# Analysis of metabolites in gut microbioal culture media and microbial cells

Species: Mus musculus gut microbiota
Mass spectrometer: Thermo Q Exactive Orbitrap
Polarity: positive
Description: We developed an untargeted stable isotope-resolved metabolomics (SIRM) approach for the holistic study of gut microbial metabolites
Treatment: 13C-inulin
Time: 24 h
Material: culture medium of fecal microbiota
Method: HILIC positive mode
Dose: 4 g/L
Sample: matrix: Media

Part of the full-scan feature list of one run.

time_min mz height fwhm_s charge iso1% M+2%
10.10 72.082 1.0e7 23 - - -
10.12 255.046 1.3e7 10 1 10 8
10.15 258.056 1.1e7 10 1 16 8
10.17 163.162 2.7e7 14 1 6 6
10.17 197.041 1.9e7 21 1 9 7
10.17 161.156 1.7e7 21 - - -
10.19 72.082 1.9e7 17 - - -
10.19 343.172 1.6e7 9 1 12 -
10.19 159.149 1.1e7 21 1 17 -
10.19 122.027 9.0e6 14 1 5 5
10.22 156.077 1.9e7 11 1 7 -
10.24 241.031 1.4e9 13 1 6 9
10.24 151.983 2.3e7 11 1 3 8
10.24 481.054 1.1e7 10 1 16 20
10.26 345.176 1.3e7 11 1 16 -
10.29 101.060 1.3e7 9 - - -
10.34 277.139 3.1e7 11 1 11 -
10.41 134.081 1.7e7 13 1 6 1
10.43 101.060 1.1e7 11 - - -
10.48 269.135 1.2e7 11 1 11 -
10.53 253.118 1.3e7 10 1 14 -
10.53 180.087 8.9e6 11 1 6 2
10.55 218.150 1.1e7 13 1 11 -
10.57 390.198 1.1e7 14 1 16 2
10.76 392.112 5.5e7 11 1 15 3
10.91 72.082 1.2e7 20 - - -
10.91 101.060 1.1e7 7 1 5 -
10.93 89.042 1.1e7 9 - - -
10.98 147.140 9.8e6 6 - - -
11.00 74.097 9.9e6 59 - - -
11.03 201.984 2.4e7 14 1 3 9
11.10 106.069 1.8e7 23 1 5 5
11.10 247.140 1.3e7 11 1 10 -
11.12 89.042 2.2e7 14 1 5 4
11.12 392.111 1.8e7 11 1 14 4
11.17 361.985 1.4e7 17 1 11 17
11.19 148.143 1.1e8 7 - - -
11.24 373.182 9.0e6 11 1 13 -
11.31 130.114 8.3e7 11 - - -
11.36 147.140 4.2e8 24 - - -
11.36 148.143 2.0e8 19 1 10 5
11.36 145.134 1.0e8 24 - - -
11.36 151.153 4.0e7 23 - - -
11.36 131.117 4.0e7 24 1 10 -
11.36 146.137 3.5e7 23 - - -
11.36 128.107 2.2e7 23 1 1 3
11.36 152.157 1.6e7 10 - - -
11.46 72.082 1.1e7 19 - - -
11.48 74.097 1.0e7 19 - - -
11.53 376.996 3.7e7 13 1 10 16
11.55 72.082 1.0e7 34 - - -
11.62 400.029 1.9e7 11 1 11 11
11.62 361.985 1.1e7 11 1 11 17
11.65 74.097 1.1e7 16 - - -
11.74 321.075 2.4e7 11 1 12 4
11.76 74.097 1.2e7 11 1 5 -
11.84 349.211 1.4e7 17 - - -
11.86 226.155 6.2e7 27 1 12 1
11.88 74.097 1.2e7 19 - - -
11.96 100.076 1.3e7 43 - - -
12.05 212.139 8.9e7 24 1 11 -
12.10 118.086 5.3e7 7 1 6 1
12.10 147.140 1.4e7 7 - - -
12.10 100.076 1.1e7 24 - - -
12.12 121.065 1.0e7 11 1 8 -
12.17 212.095 3.2e7 27 1 8 1
12.29 343.008 1.0e7 11 1 9 13
12.31 385.019 1.6e7 10 1 13 12
12.36 74.097 1.1e7 19 - - -
12.36 76.076 1.1e7 13 - - -
12.43 72.082 1.3e7 10 - - -
12.46 114.092 6.6e7 10 - - -
12.48 100.076 8.9e6 11 - - -
12.50 120.112 2.1e7 11 - - -
12.55 118.086 2.0e7 7 1 4 -
12.57 116.098 2.6e8 13 - - -
12.65 115.095 2.5e7 31 - - -
12.67 133.125 1.1e9 33 1 0 4
12.67 131.118 4.3e8 33 1 1 5
12.67 116.098 2.8e8 11 1 5 4
12.67 132.121 1.0e8 33 - - -
12.67 137.138 9.6e7 34 - - -
12.67 114.092 9.3e7 19 - - -
12.67 134.128 5.5e7 33 - - -
12.67 120.112 2.9e7 24 - - -
12.67 136.135 1.8e7 34 - - -
12.67 72.082 1.6e7 21 - - -
12.93 100.076 9.0e6 14 - - -
12.95 74.097 1.3e7 17 - - -
13.12 72.082 9.4e6 26 - - -
13.15 74.097 1.5e7 10 - - -
13.29 74.097 1.6e7 10 - - -
13.41 74.097 1.8e7 16 - - -
13.53 144.081 1.1e7 49 1 11 1
13.69 175.144 4.0e7 17 1 8 1
13.89 131.118 1.0e7 30 - - -
13.91 254.161 1.3e7 40 - - -
14.00 200.139 3.2e7 30 1 10 -
14.08 74.097 1.8e7 9 - - -
14.08 72.082 1.2e7 10 - - -
14.22 203.150 2.3e7 19 1 8 6
14.32 72.082 3.5e7 7 - - -
14.39 72.082 4.0e7 22 - - -
14.65 309.020 2.2e7 10 1 9 9
14.79 189.160 1.4e7 17 1 10 -
14.89 133.097 8.5e7 14 1 0 2
14.89 116.071 7.3e7 13 1 6 3
14.89 115.087 1.7e7 14 1 6 3
14.98 257.160 2.2e7 16 1 12 1
15.01 230.150 3.7e7 19 1 10 1
15.01 74.097 2.3e7 23 1 5 -
15.15 74.097 2.4e7 4 1 5 -
15.22 74.097 1.9e7 6 - - -
15.22 72.082 8.7e6 11 - - -
15.25 266.161 2.1e7 23 1 13 1
15.27 186.124 3.0e7 19 1 9 -
15.27 72.082 1.1e7 7 - - -
15.58 252.134 2.1e7 17 1 13 1
15.60 74.097 2.5e7 29 - - -
15.87 243.145 4.7e7 24 1 11 1
15.87 216.134 3.4e7 32 1 10 -
15.89 74.097 2.5e7 16 - - -
16.01 147.113 1.5e7 34 1 7 -
16.03 130.086 1.3e7 29 1 7 1
16.23 133.584 1.1e7 24 1 1 -
16.25 74.097 2.9e7 17 1 4 -
16.27 266.161 5.5e7 23 1 13 1
16.39 72.082 1.1e7 14 - - -
16.42 228.145 3.2e7 37 - - -
16.42 74.097 2.6e7 9 1 5 -
16.54 74.097 2.4e7 23 - - -
16.56 72.082 1.1e7 13 - - -
16.73 72.082 1.1e7 19 - - -
16.73 132.113 8.4e6 26 1 17 7
16.87 72.082 9.6e6 7 - - -
16.97 175.119 1.6e7 19 1 19 5
17.01 74.097 2.5e7 22 - - -
17.09 285.166 1.9e7 29 1 11 1
17.13 72.082 1.1e7 7 1 5 1
17.18 258.156 1.6e7 36 1 12 -
17.18 72.082 1.2e7 20 - - -
17.25 74.097 2.0e7 7 - - -
17.30 74.097 2.7e7 9 - - -
17.37 74.097 2.4e7 7 - - -
17.40 72.082 1.2e7 17 - - -
17.47 74.097 2.2e7 7 - - -
17.59 74.097 2.5e7 9 - - -
17.59 72.082 1.3e7 10 - - -
17.66 74.097 2.5e7 7 - - -
17.83 74.097 2.1e7 9 1 6 -
17.95 74.097 2.6e7 10 - - -
18.04 214.129 2.8e7 26 1 9 -
18.07 271.151 1.4e7 43 1 11 -
18.09 74.097 2.6e7 10 - - -
18.14 244.140 1.9e7 37 1 10 1
18.33 72.082 1.1e7 7 - - -
18.47 72.082 1.1e7 6 - - -
18.52 74.097 3.0e7 17 - - -
18.62 72.082 1.2e7 14 - - -
18.69 74.097 3.2e7 20 - - -
18.83 72.082 1.3e7 20 - - -
18.98 72.082 1.0e7 6 - - -
19.17 74.097 3.1e7 13 1 0 -
19.34 74.097 3.1e7 19 - - -
19.62 72.082 1.1e7 6 - - -
19.81 74.097 3.0e7 14 - - -
19.98 74.097 2.7e7 11 - - -
20.22 118.086 2.3e7 5 1 6 7
20.22 132.102 1.5e7 5 1 8 -
20.30 74.097 3.4e7 17 - - -
20.32 72.082 1.1e7 18 - - -
20.51 74.097 2.9e7 6 - - -
20.56 74.097 3.7e7 10 - - -
20.92 74.097 3.9e7 6 - - -
